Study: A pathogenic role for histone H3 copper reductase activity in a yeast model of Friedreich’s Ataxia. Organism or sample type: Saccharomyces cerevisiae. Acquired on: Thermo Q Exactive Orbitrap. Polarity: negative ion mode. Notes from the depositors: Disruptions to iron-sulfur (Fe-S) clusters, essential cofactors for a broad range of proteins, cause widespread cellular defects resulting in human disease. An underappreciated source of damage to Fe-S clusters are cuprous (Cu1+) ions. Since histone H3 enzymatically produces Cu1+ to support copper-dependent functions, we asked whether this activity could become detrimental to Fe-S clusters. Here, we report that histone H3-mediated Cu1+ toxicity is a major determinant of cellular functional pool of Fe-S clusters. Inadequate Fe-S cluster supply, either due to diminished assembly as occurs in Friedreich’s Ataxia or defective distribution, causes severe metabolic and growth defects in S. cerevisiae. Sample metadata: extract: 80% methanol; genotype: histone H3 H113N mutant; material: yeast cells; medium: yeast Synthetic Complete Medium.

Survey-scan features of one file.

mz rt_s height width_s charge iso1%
162.0397 707 1.9e5 39 - -
140.0342 707 1.2e5 36 - -
185.0898 710 1.4e6 24 - -
331.1831 710 7.0e5 21 1 20
171.1129 710 4.9e5 30 - -
219.0657 710 2.6e5 24 - -
165.0772 710 2.4e5 36 - -
212.0745 710 2.2e5 439 - -
386.0321 710 1.6e5 12 - -
141.0185 710 1.3e5 35 - -
479.2768 710 1.2e5 21 - -
145.0856 712 1.1e6 15 - -
146.1193 712 6.5e5 20 - -
459.2779 712 5.5e5 24 1 31
281.1076 712 3.7e5 59 - -
347.1608 712 3.2e5 21 - -
128.0704 712 2.7e5 24 - -
157.0973 712 2.6e5 26 - -
475.2550 712 1.6e5 21 - -
141.0663 712 1.3e5 24 - -
110.0712 712 1.3e5 36 - -
120.0112 712 1.3e5 39 - -
607.3730 712 1.1e5 21 - -
356.1861 715 3.7e5 29 - -
308.0573 715 3.2e5 30 - -
340.1834 715 2.8e5 30 - -
71.0124 715 2.6e5 21 - -
124.0392 715 2.2e5 893 - -
314.1891 715 2.2e5 24 - -
433.1448 715 9.9e4 21 - -
116.9273 718 1.1e6 36 - -
521.9831 718 4.2e5 15 - -
308.0812 718 2.2e5 36 - -
193.0230 718 2.1e5 9 - -
239.1398 718 1.5e5 44 - -
285.0934 718 1.3e5 12 - -
245.0232 718 1.3e5 30 - -
128.0290 718 1.1e5 36 - -
271.0812 721 1.0e6 39 - -
169.0972 721 9.7e5 41 - -
319.2098 721 5.4e5 15 - -
237.1241 721 3.9e5 47 - -
115.9195 721 1.6e5 30 - -
155.0578 721 1.4e5 12 - -
133.0319 721 1.3e5 18 - -
381.2032 721 7.8e4 36 - -
129.0313 721 6.7e4 12 - -
667.4336 724 4.8e5 9 - -
619.3048 724 4.6e5 23 - -
157.1223 724 1.7e5 237 - -
179.0553 724 1.5e5 147 - -
127.9957 724 9.2e4 36 - -
137.0344 724 8.9e4 12 - -
284.2675 724 8.3e4 83 - -
126.0549 727 1.0e6 145 1 9
108.0443 727 5.4e4 12 - -
146.0237 730 9.5e4 231 - -
384.1922 733 2.6e5 60 - -
131.0973 733 2.5e5 20 - -
378.0595 733 2.2e5 12 - -
131.0409 733 1.8e5 27 - -
302.1467 733 1.7e5 20 - -
543.3110 733 1.7e5 48 - -
558.3035 733 1.3e5 30 - -
257.0864 733 1.0e5 27 - -
136.0505 733 7.1e4 73 - -
173.1135 736 1.6e6 20 - -
201.0986 736 1.2e6 20 1 7
173.1249 736 1.1e6 14 - -
173.0707 736 9.8e5 20 - -
173.0903 736 9.4e5 17 - -
173.1229 736 7.2e5 14 - -
347.2380 736 6.6e5 17 - -
347.2336 736 6.6e5 14 - -
173.1202 736 6.4e5 20 - -
347.2906 736 4.5e5 12 - -
521.3681 736 3.7e5 12 - -
347.2444 736 2.4e5 17 - -
131.0865 736 2.2e5 24 - -
86.8042 736 2.2e5 17 - -
209.0806 736 2.2e5 20 - -
567.3332 736 2.1e5 20 - -
77.3838 736 2.1e5 11 - -
71.0125 736 1.9e5 26 - -
369.1852 736 1.9e5 24 - -
383.1923 736 1.9e5 17 - -
557.3036 736 1.8e5 17 - -
521.4641 736 1.6e5 17 - -
131.1221 736 1.6e5 24 - -
213.0839 736 1.5e5 36 - -
654.3000 736 1.3e5 48 - -
96.6170 736 1.2e5 17 - -
113.0708 736 1.0e5 21 - -
328.1736 736 9.0e4 35 - -
115.0752 736 8.3e4 218 - -
96.7300 736 7.8e4 15 - -
77.2723 739 9.1e5 14 - -
393.2215 739 5.9e5 17 - -
390.2219 739 4.8e5 17 - -
369.1976 739 4.8e5 51 - -
